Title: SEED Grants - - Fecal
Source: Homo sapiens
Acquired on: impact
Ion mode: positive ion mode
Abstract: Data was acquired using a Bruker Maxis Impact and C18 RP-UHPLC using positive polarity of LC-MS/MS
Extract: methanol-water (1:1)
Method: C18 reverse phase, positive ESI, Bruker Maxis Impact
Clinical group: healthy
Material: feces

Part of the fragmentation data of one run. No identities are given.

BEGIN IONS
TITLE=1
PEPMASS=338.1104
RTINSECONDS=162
95.049 15
97.067 15
98.977 18
109.075 23
116.987 18
147.051 14
147.122 14
158.998 15
175.124 18
177.008 18
180.047 19
213.057 14
215.027 18
217.050 19
217.082 17
233.071 17
235.144 17
237.032 14
243.057 17
245.094 17
258.967 54
261.064 22
268.069 22
276.910 32
277.095 16
283.091 18
285.069 21
294.919 44
305.149 14
312.931 16
319.201 16
320.150 18
321.184 15
322.199 20
323.196 14
338.112 100
END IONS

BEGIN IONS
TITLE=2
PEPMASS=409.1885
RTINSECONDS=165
98.976 4
106.029 7
122.099 3
123.045 6
124.041 18
137.061 5
139.042 4
161.015 3
163.079 6
165.055 5
189.097 3
203.064 3
207.107 3
219.052 4
221.068 3
225.120 3
227.130 5
257.039 4
267.108 3
268.087 6
278.167 4
279.073 3
292.151 3
305.162 3
318.900 3
319.137 4
363.167 9
364.915 3
370.884 5
389.223 3
391.197 55
392.198 9
406.219 3
407.127 4
407.193 100
END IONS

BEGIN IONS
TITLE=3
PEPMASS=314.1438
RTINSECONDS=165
105.034 22
132.080 3
147.070 2
148.077 10
149.061 55
150.065 6
152.053 3
153.038 4
153.140 8
160.079 4
163.024 4
177.042 4
177.140 10
178.090 4
180.051 4
181.058 41
182.063 4
194.066 32
205.136 7
206.136 3
219.150 5
222.060 11
223.146 12
224.153 4
233.079 7
235.147 3
240.071 100
241.075 11
242.069 4
248.106 21
249.161 3
259.184 3
277.193 18
278.195 5
295.204 18
296.206 5
END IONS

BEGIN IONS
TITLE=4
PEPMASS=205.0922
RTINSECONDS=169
56.967 8
84.961 38
98.986 16
100.992 35
104.031 8
107.049 7
113.037 14
116.998 12
119.002 35
126.045 22
133.019 8
135.007 11
135.051 14
137.014 17
139.054 29
143.002 9
145.019 29
148.058 23
149.097 12
151.032 8
153.019 13
156.978 7
161.015 11
161.066 61
163.029 100
164.030 6
174.987 26
175.031 10
177.043 11
179.025 9
181.041 68
183.081 32
187.027 12
189.048 28
195.057 6
197.013 6
END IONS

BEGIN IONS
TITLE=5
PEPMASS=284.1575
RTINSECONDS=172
95.086 3
98.978 2
114.067 4
121.068 5
137.028 3
137.064 2
149.062 4
150.069 2
159.039 3
165.091 2
177.045 2
195.053 3
198.151 5
205.017 3
207.099 2
213.044 3
215.059 3
215.097 3
219.150 3
223.030 8
223.072 4
233.079 3
237.162 3
241.040 8
241.079 3
244.090 3
247.134 4
247.182 2
259.048 4
259.087 3
265.144 100
265.191 4
266.149 17
282.145 3
282.179 3
284.158 21
END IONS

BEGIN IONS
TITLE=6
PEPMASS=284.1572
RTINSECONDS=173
93.071 3
99.045 4
114.068 5
121.063 3
133.030 3
133.103 3
137.028 4
149.062 5
153.023 3
165.094 3
171.033 3
177.141 3
189.045 3
195.056 4
197.013 4
198.149 3
205.020 8
213.047 5
215.063 5
223.031 9
229.006 4
237.168 4
241.041 11
241.076 4
247.135 6
247.183 7
259.049 3
259.086 3
265.144 100
265.194 6
266.146 14
268.195 3
282.143 6
282.180 3
282.208 3
284.155 28
END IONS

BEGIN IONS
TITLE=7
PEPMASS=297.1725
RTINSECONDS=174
99.044 4
102.091 4
105.035 4
116.986 3
121.066 4
125.095 3
137.067 4
149.062 4
150.085 4
151.124 6
161.063 4
179.119 10
181.052 15
193.047 13
193.135 4
195.037 3
197.012 5
205.136 3
209.042 10
215.025 6
223.031 11
233.168 17
233.973 3
237.035 9
241.042 11
251.178 7
258.963 8
261.163 26
262.167 3
279.173 31
280.178 5
281.187 4
295.124 3
295.157 12
295.205 4
297.172 100
END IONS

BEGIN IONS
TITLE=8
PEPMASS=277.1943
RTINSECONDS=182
93.071 3
96.044 4
99.046 4
108.081 4
110.098 6
117.059 3
120.083 16
123.120 4
132.082 27
133.085 5
134.098 17
135.098 3
136.078 7
138.093 26
139.096 3
145.051 5
150.095 6
150.129 3
156.104 100
157.106 9
160.077 31
161.082 4
162.065 3
178.088 76
179.092 7
199.068 3
202.112 7
216.130 3
217.077 6
231.058 5
234.954 21
235.088 4
235.955 4
249.068 3
252.966 7
275.147 3
END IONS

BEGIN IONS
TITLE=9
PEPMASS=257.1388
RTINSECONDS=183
103.056 6
105.037 7
122.087 6
130.066 7
131.002 7
131.075 18
132.081 9
139.032 25
141.030 10
146.062 42
147.043 6
147.070 52
148.072 11
151.025 6
155.028 7
165.141 12
166.044 15
166.150 7
167.026 6
167.051 16
169.051 6
181.054 17
182.039 18
197.017 7
199.067 34
215.029 9
215.060 9
217.078 100
233.072 15
234.953 18
235.089 42
237.198 11
238.102 24
240.098 7
252.962 7
257.137 18
END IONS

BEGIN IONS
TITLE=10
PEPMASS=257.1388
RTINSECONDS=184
103.056 14
105.033 7
115.057 6
130.067 16
131.075 74
132.080 23
139.032 66
140.035 11
141.029 24
147.070 12
150.024 6
151.023 9
165.140 14
166.044 32
166.148 9
167.050 65
168.054 12
169.050 23
181.055 21
182.037 8
185.056 6
197.014 6
199.067 46
203.061 6
215.027 8
215.062 9
217.077 100
233.072 16
234.955 14
235.088 52
237.197 7
238.102 53
239.104 11
240.098 20
255.115 6
257.137 6
END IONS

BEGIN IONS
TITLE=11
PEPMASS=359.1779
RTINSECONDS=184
181.057 7
199.067 28
200.071 2
215.062 6
217.077 83
218.081 6
233.071 8
235.088 100
236.091 6
253.097 3
359.176 3
END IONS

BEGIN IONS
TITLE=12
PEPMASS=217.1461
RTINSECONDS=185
79.055 12
84.958 11
91.055 16
95.086 12
98.977 11
100.990 15
105.037 31
111.046 16
119.019 10
128.066 15
131.002 24
133.033 14
135.082 11
149.015 27
151.045 20
155.043 13
155.071 10
157.023 21
159.036 14
161.062 12
169.053 18
173.078 12
179.005 10
181.054 28
185.049 32
187.065 10
193.039 14
197.050 12
198.998 18
199.067 100
203.063 26
215.028 21
215.059 25
END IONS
